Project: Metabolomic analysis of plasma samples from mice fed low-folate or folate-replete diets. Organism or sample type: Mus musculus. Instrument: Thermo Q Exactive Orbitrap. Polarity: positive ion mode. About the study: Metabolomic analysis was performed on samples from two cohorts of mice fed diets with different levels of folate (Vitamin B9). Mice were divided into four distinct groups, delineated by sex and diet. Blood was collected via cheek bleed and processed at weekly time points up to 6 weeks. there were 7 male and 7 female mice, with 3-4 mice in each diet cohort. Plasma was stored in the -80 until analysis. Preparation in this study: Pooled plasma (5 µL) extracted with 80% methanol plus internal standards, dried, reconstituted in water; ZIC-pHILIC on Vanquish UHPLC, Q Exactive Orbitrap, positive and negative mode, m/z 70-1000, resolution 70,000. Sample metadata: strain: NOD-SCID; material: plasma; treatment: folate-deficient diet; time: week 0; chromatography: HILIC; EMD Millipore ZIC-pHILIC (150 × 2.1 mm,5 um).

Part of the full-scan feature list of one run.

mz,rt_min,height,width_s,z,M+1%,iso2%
425.365,17.91,2.7e5,9,-,-,-
606.294,17.91,2.7e5,10,-,-,-
644.338,17.91,2.5e5,9,-,-,-
180.964,17.91,2.1e5,28,-,-,-
253.059,17.91,2.0e5,20,-,-,-
292.908,17.91,1.8e5,21,-,-,-
572.851,17.91,1.8e5,13,-,-,-
70.754,17.91,1.7e5,13,-,-,-
234.930,17.93,8.7e5,18,-,-,-
780.800,17.93,7.9e5,10,-,-,-
769.809,17.93,7.1e5,11,-,-,-
811.801,17.93,6.9e5,14,-,-,-
990.756,17.93,6.5e5,14,-,-,-
784.734,17.93,6.3e5,14,-,-,-
954.682,17.93,6.1e5,16,-,-,-
802.783,17.93,6.1e5,14,-,-,-
848.717,17.93,4.4e5,14,-,-,-
824.766,17.93,4.3e5,9,-,-,-
910.721,17.93,3.9e5,13,-,-,-
593.806,17.93,3.7e5,16,-,-,-
572.820,17.93,3.6e5,12,-,-,-
626.289,17.93,3.5e5,10,-,-,-
358.917,17.93,2.7e5,18,-,-,-
542.321,17.93,2.6e5,10,-,-,-
919.737,17.93,2.5e5,12,-,-,-
168.953,17.93,2.4e5,20,-,-,-
551.339,17.93,2.3e5,13,-,-,-
413.265,17.93,2.3e5,23,-,-,-
679.269,17.93,2.1e5,8,-,-,-
356.913,17.93,1.6e5,7,-,-,-
707.810,17.95,9.8e5,15,-,-,-
234.927,17.95,6.7e5,18,-,-,-
667.792,17.95,6.2e5,15,-,-,-
791.791,17.95,5.8e5,17,-,-,-
559.855,17.95,4.4e5,11,-,-,-
84.963,17.95,3.8e5,10,-,-,-
709.782,17.95,3.6e5,17,-,-,-
817.718,17.95,3.6e5,11,-,-,-
158.087,17.95,3.5e5,18,-,-,-
436.356,17.95,2.7e5,14,-,-,-
